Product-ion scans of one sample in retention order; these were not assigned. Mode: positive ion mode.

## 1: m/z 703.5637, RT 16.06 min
184.0948 100
184.9907 20
684.5625 13
685.5703 4

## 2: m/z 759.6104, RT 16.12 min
104.1065 8
184.0733 100
185.0773 6
523.2591 17
540.4723 14
575.4178 8
576.4077 15
664.4586 5

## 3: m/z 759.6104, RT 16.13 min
183.9846 31
487.2380 9
500.3774 4
502.3477 5
503.0536 4
504.1743 8
522.2322 6
523.3218 32
574.4995 5
575.3997 31
576.3780 100
577.3587 16
699.4557 25
700.4706 62
701.5839 30
723.5788 52
724.5487 34
725.4873 5
740.7352 16
741.6329 46
742.5262 4

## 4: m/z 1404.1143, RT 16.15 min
701.6633 87
702.5458 100
703.4994 18
884.7003 51
885.6256 71
886.5616 16

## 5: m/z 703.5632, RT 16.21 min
184.0794 100
185.0624 19
684.5831 14

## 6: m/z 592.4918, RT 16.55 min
265.1409 6
298.2925 100
535.6362 16
536.4186 92
564.4666 4
574.4641 20

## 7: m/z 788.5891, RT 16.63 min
184.0108 56
450.3618 5
502.3046 11
526.4286 6
577.5392 8
647.6129 13
690.4503 8
729.5260 13
730.5139 100
752.4400 4
753.4927 11
770.6799 5
771.6965 12

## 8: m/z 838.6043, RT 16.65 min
184.0847 4
615.9485 6
625.5151 5
627.6451 12
653.6098 18
655.4893 12
667.5669 23
686.9312 7
696.9136 11
752.6906 7
753.5656 74
761.6356 5
779.4238 28
780.6443 100
791.6359 5
806.6979 7
820.2045 5
820.8358 7

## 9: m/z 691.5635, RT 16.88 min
184.0734 100
185.0769 26
186.0776 10

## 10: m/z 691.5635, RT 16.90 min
184.0525 100
184.9995 21
672.5322 12
673.5182 4

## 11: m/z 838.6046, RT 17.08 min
102.0166 5
118.8368 6
138.9941 6
147.9117 6
152.9892 7
156.0059 7
159.0131 6
173.2188 6
184.0732 100
302.1209 6
444.1722 6
502.3231 12
538.3091 7
585.1784 9
639.0888 6
795.5851 6

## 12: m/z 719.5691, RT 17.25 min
184.0229 100
595.4062 11
701.5126 20

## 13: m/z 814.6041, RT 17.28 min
184.0664 32
502.2640 29
524.4471 10
528.2988 12
603.4830 13
627.6464 14
628.5781 12
629.5749 100
631.4741 25
672.7040 11
673.6821 56
674.5623 24
754.6640 26
755.5005 76
756.5673 72
771.5247 15
778.5321 33
779.6146 18
782.6982 34
784.6691 12
796.5757 34
814.5963 90

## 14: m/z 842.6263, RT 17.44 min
464.2760 7
502.3868 9
503.2961 5
600.1473 7
659.3384 19
702.3446 4
744.5197 7
756.6680 6
757.5505 38
782.6264 7
783.4433 41
784.5665 68
804.5426 100
805.5128 25
806.6149 5
810.5625 4
824.6316 6
828.6024 4

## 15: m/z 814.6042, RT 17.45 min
184.0733 100
502.3284 26
503.3313 10
673.5112 4
796.5809 9

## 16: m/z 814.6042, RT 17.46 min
184.0648 10
502.3190 22
503.4067 14
504.3241 5
629.6211 15
673.5553 100
674.6469 13
687.0627 6
755.5600 16
756.5776 15
782.6016 7
796.5479 14
797.5291 5

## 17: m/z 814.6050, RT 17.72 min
184.0846 29
478.2410 8
500.4013 8
550.3335 5
629.6494 13
631.5818 9
662.0353 6
673.4586 28
685.8466 8
754.8922 5
755.6793 18
756.6418 100
778.5799 8
779.6736 6
796.5849 23
797.5018 5

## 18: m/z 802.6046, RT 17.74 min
146.9816 30
184.0732 100
185.0759 8
311.2591 4
444.2197 6
445.2211 5
502.3224 7
597.4818 7
619.4651 52

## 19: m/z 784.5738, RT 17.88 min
184.0419 100
185.0631 26
186.0565 10
504.2690 6
784.5835 32

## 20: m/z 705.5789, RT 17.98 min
184.0756 100
185.0350 19
686.6012 12

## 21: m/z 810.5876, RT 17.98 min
124.9997 4
184.0732 100
185.0767 26
186.0774 15

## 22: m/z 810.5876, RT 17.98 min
184.0196 100
185.0042 26
186.0174 11

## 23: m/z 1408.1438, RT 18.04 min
703.8285 100
704.5811 67
705.4073 19
886.7311 46
887.6029 59
888.5144 16

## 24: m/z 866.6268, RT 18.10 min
807.6385 10
808.6279 100
848.5181 12

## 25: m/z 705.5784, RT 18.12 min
184.0357 100
185.0162 20
686.5660 14

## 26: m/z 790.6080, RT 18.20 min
184.0110 100
262.2597 11
264.2088 5
526.3662 9
610.5650 33
628.6473 8
649.5054 28
732.6553 40

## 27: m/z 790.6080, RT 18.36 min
184.0185 100
524.3405 6
649.4581 13
731.6054 9
732.5396 19
760.4018 4

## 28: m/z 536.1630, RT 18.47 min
147.0657 21
149.0448 32
221.0844 13
223.0637 9
281.0511 100
299.0618 40
326.9660 13
341.0177 16
344.9765 10
359.0286 6
415.0368 44

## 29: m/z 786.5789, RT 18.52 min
124.9997 4
184.0732 100
185.0768 43
186.0775 44
187.0811 11
645.4847 5

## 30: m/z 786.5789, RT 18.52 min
184.0207 100
185.0386 46
186.0441 44
187.0277 12
645.4495 18
743.5289 19

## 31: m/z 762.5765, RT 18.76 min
124.9997 4
184.0732 100
185.0767 38
186.0775 34
187.0811 6

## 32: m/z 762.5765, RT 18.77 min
184.0256 100
185.0231 46
186.0108 43
187.0092 9

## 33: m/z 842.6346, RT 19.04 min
146.9816 29
184.0732 100
438.4737 4
534.3433 5
571.8661 4
637.5155 10
659.5015 68
749.8613 5
783.4871 8

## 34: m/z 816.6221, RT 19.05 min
184.0057 100
550.2722 14
675.2365 25
757.4775 7
758.5474 25

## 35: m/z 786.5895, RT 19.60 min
184.0440 100
185.0371 23
186.0468 10

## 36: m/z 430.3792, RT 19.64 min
136.0919 6
163.1353 10
164.1002 56
165.1045 100
166.0877 11
177.0912 4
191.0883 4
205.0971 66
219.1248 7
387.3336 20
401.4038 9
402.3435 6
411.3669 11
412.3520 6

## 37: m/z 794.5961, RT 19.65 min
184.0466 58
185.0486 12
527.4067 4
611.5408 20
735.5441 100

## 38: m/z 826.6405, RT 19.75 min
184.0567 22
186.0379 5
351.3351 5
464.2901 12
500.3190 7
538.4355 4
588.7523 5
627.6723 5
766.5491 17
767.5206 86
768.6512 100
791.7239 5
815.5342 6
817.9713 6

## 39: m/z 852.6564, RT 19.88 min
184.0556 21
299.8059 5
478.8299 6
490.3506 17
555.5822 7
585.5845 7
600.2855 6
669.5289 20
727.4174 8
791.6514 6
792.6974 22
793.4803 97
794.5983 100
805.7043 5
809.4188 6
810.5380 5
814.5244 5
816.3865 10
817.4244 13
823.6898 12
833.8953 8
834.8692 18

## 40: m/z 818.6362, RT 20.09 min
184.0871 30
758.5925 9
759.6224 29
760.6415 100

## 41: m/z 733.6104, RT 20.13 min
184.0622 100
185.0506 18
714.6288 13

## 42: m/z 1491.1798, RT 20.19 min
731.6608 57
760.6390 85
761.5729 5
774.6738 9
943.6746 100
944.6960 5

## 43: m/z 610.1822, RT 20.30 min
147.0656 11
149.0448 18
221.0844 46
239.0950 9
266.9990 29
281.0511 33
285.0096 28
299.0617 13
326.9658 7
344.9768 4
355.0700 100
400.9846 24
415.0367 10
418.9954 4

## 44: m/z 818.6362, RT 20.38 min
184.0131 100
504.3370 26
505.2522 9
506.2856 16
507.2675 8
526.3403 10
527.3131 6
552.2993 17
665.6898 8
675.7347 31
676.6494 39
677.4439 21
758.5146 4
759.4530 45
760.5406 8
788.7692 5

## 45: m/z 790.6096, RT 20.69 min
184.0733 100
185.0768 43
186.0775 43
187.0811 10

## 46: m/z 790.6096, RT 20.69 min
184.0368 100
185.0118 41
186.0456 43
187.0646 11

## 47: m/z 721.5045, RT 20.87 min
184.0607 100
282.2253 7
392.4597 4
580.4717 13
597.7233 6
607.7344 10
663.4631 68
686.4702 9
705.7830 9

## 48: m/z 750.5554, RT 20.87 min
146.9815 11
184.0732 100
185.0767 20
186.0774 9
383.1248 5
387.2928 5
495.2423 7
626.5229 7

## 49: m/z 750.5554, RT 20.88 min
184.0668 46
185.0832 12
359.2670 12
361.3534 6
364.2544 100
365.2408 16
387.3226 36
388.2620 7
390.2311 50
391.2884 7
392.2974 54
393.3618 9
609.5744 12
610.6180 4
625.5245 27
626.5232 61
627.5220 11
663.4556 28
664.4812 9
707.6050 4
732.5789 27
733.6248 8

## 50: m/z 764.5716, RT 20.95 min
361.2190 9
378.2900 100
387.2729 44
404.3030 42
623.5527 9
663.5277 7
746.5488 24

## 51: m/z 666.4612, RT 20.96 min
440.2037 8
441.2102 12
442.2113 10
495.2438 11
496.2680 34
497.2722 94
498.2748 100
552.3299 12
553.3355 56
554.3380 91
609.3988 9
610.4008 35

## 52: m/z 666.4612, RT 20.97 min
553.3735 11
554.3447 14
608.5885 8
609.5286 52
610.4002 100

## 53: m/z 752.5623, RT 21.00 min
109.1001 6
121.1017 5
135.1167 4
184.0740 17
186.0766 4
205.1954 4
292.3019 5
356.2936 5
363.2893 100
389.3036 17
390.2762 20
496.2399 5
551.3034 7
611.5397 19

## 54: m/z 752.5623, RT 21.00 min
363.2373 12
364.2620 9
389.4573 4
390.2418 44
391.2765 5
611.5351 100
708.5588 5
734.5728 12

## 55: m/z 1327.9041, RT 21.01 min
439.3871 7
440.1338 7
495.2957 7
496.3006 24
497.1994 8
551.1813 7
552.2227 16
553.5415 4
607.2982 21
608.5026 29
609.5176 10
663.5564 50
664.5016 100
665.5522 52

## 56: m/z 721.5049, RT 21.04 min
184.1488 100
185.1443 23
186.1255 12
187.1937 7
482.5532 6
663.5896 14

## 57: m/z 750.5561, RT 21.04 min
184.0136 37
186.0932 5
359.7054 5
361.2446 26
364.3638 19
387.3505 7
390.2747 100
392.3018 26
436.5221 7
464.3091 8
492.2161 8
587.8363 5
603.4202 14
608.5750 7
609.6041 16
625.6544 48
626.6353 26
663.5004 46
664.5143 21
706.5219 9
707.6326 46
732.7602 28

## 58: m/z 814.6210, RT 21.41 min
184.0612 100
185.0572 21
186.0401 5
771.5538 5
796.6323 5
814.6229 20

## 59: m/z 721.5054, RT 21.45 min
184.0195 100
185.0562 5
597.5947 9
661.5392 6
662.5244 6
703.3544 5

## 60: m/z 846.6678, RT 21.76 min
184.0213 19
786.5945 16
787.6429 23
788.6536 100

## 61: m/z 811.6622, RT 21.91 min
184.0559 100
627.6210 11
628.5912 6
751.5965 66
752.5954 38
793.7249 24

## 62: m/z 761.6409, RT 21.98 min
184.0343 100
185.0031 18
742.6370 16

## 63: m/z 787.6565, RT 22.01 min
184.0408 100
185.0226 22
185.9936 8
769.7066 24

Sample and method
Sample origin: Homo sapiens
Material: plasma
Method: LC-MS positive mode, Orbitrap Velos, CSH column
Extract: modified Folch chloroform/methanol
Project: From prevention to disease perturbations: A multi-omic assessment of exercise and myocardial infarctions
